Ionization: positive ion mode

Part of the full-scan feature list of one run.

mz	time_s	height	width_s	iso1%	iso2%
702.620	1013	3.8e1	5	-	-
706.650	1013	3.5e1	8	-	-
569.527	1013	2.9e1	8	-	-
716.624	1013	2.4e1	8	-	-
471.287	1013	1.9e1	9	-	-
450.355	1013	1.1e1	5	-	-
331.195	1013	1.1e1	4	-	-
538.490	1013	4.5e1	10	-	-
441.276	1013	4.1e1	5	-	-
714.617	1013	2.9e1	7	-	-
471.299	1013	2.4e1	8	-	-
147.933	1013	1.3e1	12	-	-
170.094	1013	1.0e1	7	-	-
553.507	1014	3.8e1	5	-	-
496.446	1014	2.7e1	4	-	-
598.479	1014	2.4e1	2	-	-
484.459	1014	1.8e1	4	-	-
482.426	1014	1.6e1	3	-	-
738.600	1014	1.3e1	5	-	-
158.964	1014	5.1e1	9	-	-
656.552	1014	4.3e1	4	-	-
644.560	1015	5.0e1	6	-	-
587.489	1015	3.3e1	3	-	-
537.471	1015	2.7e1	4	-	-
673.576	1015	2.5e1	6	-	-
599.475	1015	2.3e1	4	-	-
564.158	1015	1.9e1	4	-	-
562.489	1015	5.0e1	5	-	-
631.536	1015	3.4e1	5	-	-
629.520	1015	3.3e1	10	-	-
543.079	1015	2.7e1	4	-	-
671.567	1015	2.3e1	5	-	-
685.576	1015	2.0e1	5	-	-
514.493	1015	1.7e1	7	-	-
560.481	1016	4.2e1	3	-	-
427.266	1016	4.1e1	5	-	-
391.270	1016	4.9e1	8	-	-
229.134	1016	3.5e1	5	-	-
583.559	1016	2.9e1	6	-	-
612.490	1016	2.3e1	5	-	-
102.099	1016	1.7e1	8	-	-
611.150	1016	1.1e1	4	-	-
575.350	1016	1.1e1	5	-	-
621.552	1017	5.3e1	10	-	-
635.578	1017	4.8e1	11	-	-
619.545	1017	4.4e1	11	-	-
642.532	1017	3.8e1	6	-	-
579.523	1017	3.7e1	7	-	-
480.407	1017	1.5e1	6	-	-
658.563	1017	5.1e1	4	-	-
603.497	1017	3.6e1	3	-	-
512.485	1017	3.5e1	9	-	-
510.463	1017	3.4e1	5	50	-
102.133	1017	2.8e1	11	-	-
469.893	1017	2.7e1	7	-	-
556.538	1017	2.2e1	4	-	-
703.621	1017	2.1e1	5	-	-
590.523	1018	5.6e1	4	-	-
595.550	1018	4.9e1	10	-	-
534.458	1018	3.6e1	9	-	-
546.452	1018	2.8e1	8	-	-
186.144	1018	1.5e1	3	-	-
610.574	1018	5.2e1	19	-	-
574.485	1018	3.6e1	7	-	-
661.593	1018	3.2e1	6	-	-
726.617	1018	1.7e1	5	-	-
644.549	1019	5.3e1	9	-	-
575.465	1019	3.6e1	6	-	-
504.413	1019	1.6e1	3	-	-
421.310	1019	1.4e1	4	-	-
257.132	1019	1.1e1	6	-	-
684.573	1019	3.1e1	7	-	-
678.629	1020	5.8e1	6	-	-
573.453	1020	2.3e1	6	-	-
521.458	1020	1.7e1	6	-	-
676.613	1020	4.9e1	5	-	-
631.545	1020	4.7e1	6	-	-
548.473	1020	3.3e1	5	-	-
217.102	1020	2.0e1	4	-	-
519.425	1020	1.8e1	2	-	-
506.442	1020	1.8e1	6	-	-
562.492	1021	5.6e1	4	-	-
682.594	1021	4.2e1	4	-	-
577.491	1021	4.1e1	6	-	-
642.548	1021	3.5e1	10	-	-
670.579	1021	3.5e1	4	-	-
563.498	1021	3.3e1	5	-	-
559.451	1021	2.0e1	5	-	-
436.327	1021	1.3e1	5	-	-
158.963	1021	5.2e1	6	-	-
508.446	1021	3.6e1	12	-	-
520.444	1021	3.3e1	5	-	-
442.264	1021	2.3e1	6	-	-
553.503	1022	3.1e1	3	-	-
498.458	1022	2.0e1	4	-	-
698.599	1022	3.9e1	7	-	-
572.465	1022	3.0e1	8	-	-
304.286	1022	2.0e1	5	-	-
822.456	1022	1.3e1	3	-	-
698.613	1023	4.8e1	6	-	-
